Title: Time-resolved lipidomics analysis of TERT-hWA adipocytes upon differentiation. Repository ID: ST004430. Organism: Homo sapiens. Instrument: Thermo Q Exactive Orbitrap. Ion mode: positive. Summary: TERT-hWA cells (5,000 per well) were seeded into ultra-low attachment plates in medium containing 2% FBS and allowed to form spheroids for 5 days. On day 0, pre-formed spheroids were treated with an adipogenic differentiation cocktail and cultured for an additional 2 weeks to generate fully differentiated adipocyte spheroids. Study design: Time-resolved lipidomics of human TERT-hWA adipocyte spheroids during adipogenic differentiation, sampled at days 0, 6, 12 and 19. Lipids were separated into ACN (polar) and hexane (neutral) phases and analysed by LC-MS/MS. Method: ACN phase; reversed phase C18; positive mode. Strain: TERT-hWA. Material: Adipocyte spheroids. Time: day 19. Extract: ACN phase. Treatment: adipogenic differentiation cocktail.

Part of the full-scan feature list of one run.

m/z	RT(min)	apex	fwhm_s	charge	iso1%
336.238	23.23	4.4e4	22	-	-
279.194	23.28	5.0e4	45	-	-
301.163	23.32	5.0e4	138	-	-
267.232	23.32	4.9e4	35	-	-
362.227	23.32	4.7e4	22	-	-
568.325	23.32	4.3e4	32	-	-
352.234	23.37	5.6e4	80	-	-
295.943	23.37	5.1e4	149	-	-
263.082	23.37	4.8e4	27	-	-
353.194	23.41	5.1e4	183	-	-
604.791	23.41	5.0e4	82	-	-
803.544	23.41	4.9e4	56	-	-
421.889	23.41	4.7e4	24	-	-
626.213	23.46	6.0e4	642	-	-
672.527	23.46	5.1e4	186	-	-
304.213	23.46	4.3e4	32	-	-
346.032	23.50	5.5e4	83	-	-
489.877	23.50	4.9e4	51	-	-
563.371	23.55	5.4e4	109	-	-
538.801	23.55	5.4e4	274	-	-
339.178	23.55	5.2e4	53	-	-
359.859	23.55	4.2e4	27	-	-
300.254	23.59	5.2e4	75	-	-
311.295	23.59	4.5e4	16	-	-
628.194	23.59	4.3e4	13	-	-
353.230	23.59	4.3e4	43	-	-
341.094	23.64	5.4e4	27	-	-
283.973	23.64	5.2e4	29	-	-
371.885	23.64	5.1e4	80	-	-
462.147	23.68	6.9e4	175	-	-
557.864	23.68	4.9e4	27	-	-
833.242	23.68	4.4e4	43	-	-
291.157	23.77	4.9e4	53	-	-
585.477	23.77	4.7e4	16	-	-
606.788	23.77	4.4e4	51	-	-
684.804	23.81	8.6e4	863	-	-
439.872	23.81	6.0e4	37	-	-
371.101	23.81	4.7e4	32	-	-
845.800	23.81	4.2e4	19	-	-
560.424	23.86	4.8e4	24	-	-
341.267	23.86	4.6e4	69	-	-
344.207	23.86	4.4e4	40	-	-
286.238	23.90	7.6e4	1325	-	-
369.298	23.90	4.6e4	16	-	-
381.341	23.95	5.3e4	21	-	-
273.139	23.95	4.9e4	40	-	-
276.145	23.95	4.8e4	16	-	-
344.035	23.99	5.7e4	133	-	-
353.230	23.99	5.4e4	16	-	-
568.325	23.99	4.7e4	53	-	-
613.184	23.99	4.4e4	21	-	-
463.132	24.03	6.2e4	122	-	-
297.279	24.03	5.0e4	101	-	-
283.176	24.08	6.0e4	85	-	-
322.223	24.08	4.8e4	40	-	-
328.249	24.12	5.9e4	48	-	-
326.254	24.12	5.1e4	125	-	-
305.172	24.12	4.9e4	53	-	-
322.296	24.12	4.7e4	96	-	-
374.327	24.12	4.5e4	53	-	-
287.148	24.12	4.2e4	21	-	-
268.199	24.12	4.1e4	19	-	-
441.211	24.17	5.6e4	42	-	-
387.136	24.17	5.0e4	21	-	-
365.194	24.17	4.9e4	34	-	-
604.791	24.17	4.9e4	32	-	-
407.280	24.17	4.5e4	53	-	-
830.808	24.21	4.7e4	45	-	-
384.208	24.26	1.4e5	1171	-	-
300.114	24.26	5.4e4	135	-	-
368.292	24.30	6.2e4	106	-	-
536.804	24.30	5.9e4	226	-	-
820.779	24.34	5.1e4	53	-	-
353.230	24.39	5.5e4	34	-	-
295.943	24.39	4.8e4	45	-	-
307.189	24.39	4.6e4	26	-	-
336.238	24.39	3.9e4	32	-	-
429.320	24.43	5.8e4	186	-	-
489.877	24.43	4.9e4	40	-	-
307.152	24.48	5.3e4	21	-	-
1032.773	24.48	4.5e4	26	-	-
274.171	24.52	6.1e4	45	-	-
369.298	24.52	4.7e4	21	-	-
631.810	24.52	4.6e4	21	-	-
291.157	24.52	4.3e4	13	-	-
306.243	24.61	7.0e4	927	-	-
371.101	24.61	4.8e4	40	-	-
750.559	24.61	4.5e4	16	-	-
357.204	24.65	5.6e4	138	-	-
252.051	24.65	5.4e4	130	-	-
346.032	24.65	4.7e4	42	-	-
268.155	24.65	4.3e4	21	-	-
305.245	24.70	8.5e4	793	-	-
355.282	24.70	7.8e4	839	-	-
441.211	24.70	5.7e4	111	-	-
329.210	24.70	4.9e4	19	-	-
845.801	24.74	5.6e4	26	-	-
276.145	24.74	4.9e4	32	-	-
272.259	24.83	6.1e4	462	-	-
670.838	24.87	5.7e4	32	-	-
295.943	24.87	5.3e4	56	-	-
402.358	24.92	5.7e4	183	-	-
263.163	24.92	4.5e4	50	-	-
280.176	24.92	4.3e4	32	-	-
555.178	24.96	5.7e4	101	-	-
322.296	24.96	5.0e4	29	-	-
556.944	25.01	6.5e4	476	-	-
351.178	25.01	6.3e4	340	-	-
787.842	25.01	6.0e4	90	-	-
300.181	25.05	5.3e4	101	-	-
283.176	25.05	5.1e4	34	-	-
257.175	25.09	5.4e4	140	-	-
408.332	25.09	4.2e4	32	-	-
300.217	25.14	6.0e4	64	-	-
274.172	25.14	5.4e4	85	-	-
276.145	25.14	5.0e4	21	-	-
585.477	25.18	5.9e4	48	-	-
750.559	25.18	5.7e4	53	-	-
353.230	25.18	4.6e4	26	-	-
560.424	25.23	5.1e4	69	-	-
344.186	25.23	4.8e4	19	-	-
276.262	25.23	4.6e4	32	-	-
409.919	25.23	4.6e4	61	-	-
399.250	25.27	6.3e4	372	-	-
309.284	25.27	5.8e4	138	-	-
301.988	25.27	4.5e4	34	-	-
283.973	25.27	4.3e4	42	-	-
478.928	25.36	5.8e4	50	-	-
305.172	25.36	5.1e4	85	-	-
380.229	25.36	4.8e4	11	-	-
659.514	25.36	4.7e4	40	-	-
614.820	25.40	1.7e5	923	-	-
439.873	25.40	5.7e4	95	-	-
628.194	25.40	5.4e4	90	-	-
334.332	25.40	5.4e4	32	-	-
307.152	25.40	4.5e4	45	-	-
353.194	25.45	5.8e4	53	-	-
369.298	25.45	5.0e4	16	-	-
513.372	25.49	8.1e4	861	-	-
330.264	25.49	5.1e4	50	-	-
427.246	25.54	4.9e4	27	-	-
303.985	25.54	4.2e4	13	-	-
409.272	25.54	4.1e4	24	-	-
563.822	25.58	6.2e4	37	-	-
344.207	25.58	4.6e4	27	-	-
329.211	25.58	4.3e4	19	-	-
409.918	25.58	4.3e4	11	-	-
279.194	25.58	4.2e4	19	-	-
314.269	25.62	1.6e5	1041	-	-
288.217	25.62	5.6e4	106	-	-
328.249	25.62	5.0e4	19	-	-
272.223	25.67	6.7e4	1059	-	-
352.234	25.67	5.9e4	125	-	-
321.206	25.67	5.8e4	329	-	-
291.157	25.67	5.4e4	93	-	-
316.212	25.67	5.3e4	95	-	-
273.139	25.71	5.8e4	32	-	-
336.238	25.71	4.9e4	35	-	-
371.885	25.71	4.6e4	27	-	-
832.242	25.76	6.4e4	223	-	-
400.297	25.76	6.0e4	165	-	-
326.254	25.76	4.8e4	19	-	-
680.867	25.80	6.8e4	165	-	-
380.229	25.80	6.0e4	19	-	-
820.780	25.80	4.7e4	32	-	-
369.298	25.80	4.2e4	34	-	-
422.327	25.85	1.4e5	859	-	-
391.311	25.85	4.3e4	66	-	-
341.094	25.93	6.1e4	125	-	-
281.211	25.93	5.9e4	53	-	-
374.327	25.98	5.5e4	42	-	-
387.136	25.98	5.2e4	37	-	-
352.103	25.98	5.0e4	40	-	-
307.304	25.98	4.6e4	21	-	-
261.131	26.02	6.1e4	154	-	-
563.822	26.02	6.0e4	69	-	-
276.217	26.02	5.7e4	364	-	-
777.813	26.02	5.2e4	37	-	-
555.178	26.07	5.2e4	58	-	-
258.207	26.07	5.1e4	64	-	-
498.401	26.07	4.7e4	42	-	-
306.243	26.11	6.7e4	136	-	-
456.230	26.11	6.0e4	401	-	-
300.254	26.11	4.5e4	35	-	-
409.918	26.16	5.2e4	50	-	-
322.296	26.24	6.3e4	53	-	-
298.246	26.29	6.5e4	345	-	-
327.382	26.29	6.3e4	276	-	-
638.657	26.29	5.3e4	24	-	-
329.195	26.29	5.1e4	13	-	-
344.035	26.29	5.0e4	40	-	-
371.102	26.33	5.3e4	117	-	-
307.152	26.33	5.3e4	45	-	-
400.298	26.33	5.1e4	24	-	-
427.246	26.38	5.1e4	48	-	-
463.132	26.38	5.0e4	24	-	-
341.267	26.38	5.0e4	16	-	-
276.262	26.38	4.9e4	11	-	-
257.211	26.38	4.8e4	24	-	-
312.363	26.42	5.2e4	21	-	-
478.927	26.42	4.9e4	61	-	-
498.401	26.42	4.8e4	19	-	-
378.321	26.42	4.6e4	26	-	-
560.424	26.42	4.6e4	27	-	-
279.194	26.42	4.4e4	21	-	-
286.274	26.42	4.2e4	37	-	-
670.838	26.46	5.0e4	48	-	-
253.120	26.46	4.8e4	13	-	-
323.182	26.46	4.5e4	19	-	-
357.204	26.51	4.8e4	32	-	-
292.176	26.55	5.0e4	43	-	-
556.944	26.55	4.3e4	19	-	-
285.243	26.60	8.0e4	888	-	-
429.319	26.60	5.7e4	43	-	-
402.358	26.60	5.2e4	64	-	-
388.859	26.64	5.5e4	19	-	-
562.521	26.69	8.6e4	510	-	-
276.262	26.69	5.7e4	27	-	-
538.801	26.69	5.7e4	101	-	-
367.210	26.69	5.6e4	40	-	-
284.222	26.69	4.9e4	19	-	-
422.290	26.73	8.7e4	566	-	-
276.145	26.78	6.9e4	322	-	-
389.112	26.82	5.5e4	35	-	-
286.165	26.82	5.3e4	19	-	-
300.217	26.87	6.0e4	101	-	-
688.201	26.87	5.2e4	16	-	-
538.164	26.91	8.7e4	505	-	-
341.094	26.91	7.1e4	362	-	-
774.274	26.91	6.8e4	518	-	-
268.199	26.91	6.1e4	21	-	-
594.603	26.91	6.0e4	99	-	-
353.230	26.91	5.9e4	40	-	-
400.885	26.91	5.5e4	53	-	-
371.885	26.91	5.5e4	40	-	-
468.873	26.91	4.2e4	19	-	-
334.295	26.95	6.0e4	64	-	-
307.152	26.95	5.2e4	24	-	-
369.298	26.95	5.2e4	29	-	-
329.211	26.95	5.1e4	35	-	-
408.333	26.95	4.8e4	29	-	-
363.311	26.95	4.8e4	13	-	-
274.172	26.95	4.8e4	19	-	-
638.657	26.95	4.7e4	24	-	-
403.233	27.00	1.8e5	641	-	-
297.206	27.00	5.3e4	56	-	-
304.212	27.00	4.7e4	88	-	-
370.129	27.04	1.7e5	723	-	-
546.344	27.04	1.5e5	367	-	-
380.229	27.04	7.6e4	290	-	-
391.258	27.04	6.7e4	540	-	-
334.837	27.04	5.7e4	64	-	-
585.477	27.04	5.4e4	37	-	-
374.327	27.09	7.6e4	370	-	-
555.467	27.09	5.5e4	130	-	-
281.211	27.09	5.2e4	59	-	-
562.367	27.13	1.8e5	736	1	37
433.332	27.13	1.2e5	455	-	-
313.274	27.13	1.1e5	726	-	-
388.860	27.13	8.3e4	186	-	-
551.515	27.13	5.2e4	21	-	-
300.254	27.13	4.7e4	19	-	-
256.155	27.13	4.4e4	24	-	-
253.180	27.18	1.6e5	803	-	-
316.176	27.18	8.4e4	558	-	-
702.537	27.18	6.1e4	322	-	-
360.202	27.18	5.1e4	48	-	-
613.184	27.22	7.5e4	484	-	-
349.237	27.22	6.4e4	471	-	-
257.190	27.26	1.3e5	564	-	-
338.269	27.26	1.3e5	516	-	-
387.136	27.26	5.7e4	53	-	-
833.243	27.26	5.4e4	67	-	-
384.347	27.26	5.3e4	32	-	-
456.848	27.31	8.6e4	261	-	-
418.244	27.31	6.0e4	91	-	-
269.075	27.31	5.3e4	35	-	-
586.454	27.31	4.8e4	27	-	-
626.213	27.35	7.0e4	268	-	-
386.919	27.35	6.9e4	168	-	-
392.229	27.35	6.8e4	436	-	-
352.234	27.35	6.7e4	221	-	-
420.320	27.40	1.7e5	622	-	-
380.280	27.40	1.4e5	505	-	-
332.207	27.40	1.3e5	635	-	-
297.169	27.40	9.7e4	736	-	-
276.218	27.40	7.1e4	298	-	-
588.553	27.40	5.1e4	32	-	-
309.228	27.44	1.2e5	784	-	-
256.176	27.44	9.4e4	824	-	-
462.147	27.44	7.7e4	170	-	-
464.294	27.44	7.0e4	492	-	-
290.278	27.44	6.1e4	67	-	-
279.194	27.44	5.9e4	115	-	-
336.238	27.44	5.4e4	67	-	-
391.342	27.44	4.7e4	24	-	-
554.177	27.48	1.2e5	872	-	-
252.189	27.48	1.2e5	869	-	-
364.234	27.48	8.6e4	691	-	-
369.298	27.48	5.3e4	24	-	-
341.268	27.48	4.7e4	29	-	-
274.172	27.48	4.5e4	19	-	-
269.175	27.53	1.2e5	800	-	-
274.189	27.53	7.9e4	630	-	-
264.910	27.53	7.7e4	245	-	-
359.859	27.53	7.2e4	293	-	-
332.897	27.53	7.2e4	351	-	-
338.342	27.53	5.8e4	45	-	-
334.295	27.53	5.4e4	43	-	-
289.932	27.57	1.4e5	290	-	-
287.962	27.57	1.1e5	378	-	-
253.216	27.57	8.6e4	683	-	-
531.478	27.57	8.2e4	410	-	-
304.213	27.57	5.8e4	96	-	-
251.126	27.62	1.4e5	779	-	-
277.142	27.62	1.2e5	638	-	-
341.195	27.62	8.8e4	747	-	-
448.351	27.62	7.4e4	436	-	-
672.526	27.62	6.6e4	181	-	-
460.306	27.62	6.3e4	56	-	-
323.182	27.62	6.1e4	48	-	-
330.264	27.62	5.8e4	178	-	-
332.840	27.62	5.5e4	45	-	-
292.176	27.62	5.4e4	69	-	-
300.254	27.62	5.1e4	24	-	-
272.150	27.66	1.6e5	744	-	-
409.373	27.66	9.9e4	723	-	-
283.190	27.66	8.7e4	806	-	-
347.891	27.66	8.4e4	215	-	-
407.280	27.66	7.8e4	412	-	-
389.347	27.66	7.7e4	782	-	-
638.657	27.66	6.2e4	53	-	-
289.178	27.66	6.1e4	316	-	-
334.186	27.71	1.5e5	619	-	-
411.173	27.71	1.2e5	625	-	-
283.116	27.71	1.2e5	657	-	-
553.199	27.71	7.8e4	1193	-	-
665.461	27.71	7.0e4	295	-	-
280.176	27.71	5.6e4	22	-	-
389.269	27.71	5.1e4	37	-	-
262.913	27.75	1.8e5	365	-	-
493.409	27.75	1.7e5	603	-	-
276.879	27.75	8.5e4	720	-	-
628.195	27.75	7.1e4	35	-	-
283.176	27.75	6.4e4	152	-	-
326.255	27.75	6.4e4	109	-	-
362.227	27.75	6.2e4	136	-	-
273.139	27.75	5.6e4	45	-	-
363.311	27.75	4.7e4	16	-	-
551.515	27.75	4.5e4	22	-	-
352.306	27.80	1.3e5	1032	-	-
265.180	27.80	1.2e5	590	-	-
332.999	27.80	1.1e5	532	-	-
270.280	27.80	1.1e5	877	-	-
295.227	27.80	1.0e5	635	-	-
309.168	27.80	9.3e4	776	-	-
425.907	27.80	7.9e4	370	-	-
302.159	27.80	5.4e4	27	-	-
356.280	27.84	1.4e5	550	-	-
302.197	27.84	1.1e5	1314	-	-
257.100	27.84	7.9e4	958	-	-
377.269	27.89	7.1e4	436	-	-
301.988	27.89	5.9e4	67	-	-
307.152	27.89	5.4e4	80	-	-
389.113	27.89	4.7e4	19	-	-
255.121	27.93	9.8e4	776	-	-
357.919	27.93	8.3e4	349	-	-
298.246	27.93	7.0e4	277	-	-
468.873	27.93	5.5e4	27	-	-
325.293	27.93	5.3e4	82	-	-
390.856	27.93	4.8e4	27	-	-
278.160	27.93	4.8e4	51	-	-
338.232	27.98	8.2e4	601	-	-
321.241	27.98	7.4e4	518	-	-
476.419	27.98	7.1e4	101	-	-
267.269	27.98	6.2e4	56	-	-
367.210	27.98	6.0e4	85	-	-
286.165	27.98	6.0e4	40	-	-
327.382	27.98	5.6e4	98	-	-
555.467	27.98	5.2e4	16	-	-
305.253	28.02	1.2e5	365	-	-
400.828	28.02	8.0e4	598	-	-
272.259	28.02	6.8e4	85	-	-
290.953	28.02	6.6e4	77	-	-
328.249	28.02	5.9e4	104	-	-
323.182	28.02	4.5e4	16	-	-
255.196	28.06	1.2e5	912	-	-
309.284	28.06	6.5e4	210	-	-
290.160	28.11	1.1e5	747	-	-
301.901	28.11	1.0e5	835	-	-
291.872	28.11	6.2e4	173	-	-
265.105	28.11	6.1e4	465	-	-
371.102	28.11	5.6e4	24	-	-
257.212	28.11	5.3e4	48	-	-
428.199	28.15	1.4e5	718	-	-
628.500	28.15	1.2e5	843	-	-
765.579	28.15	1.0e5	479	-	-
306.191	28.15	9.2e4	513	-	-
269.075	28.15	5.7e4	21	-	-
305.172	28.15	5.7e4	120	-	-
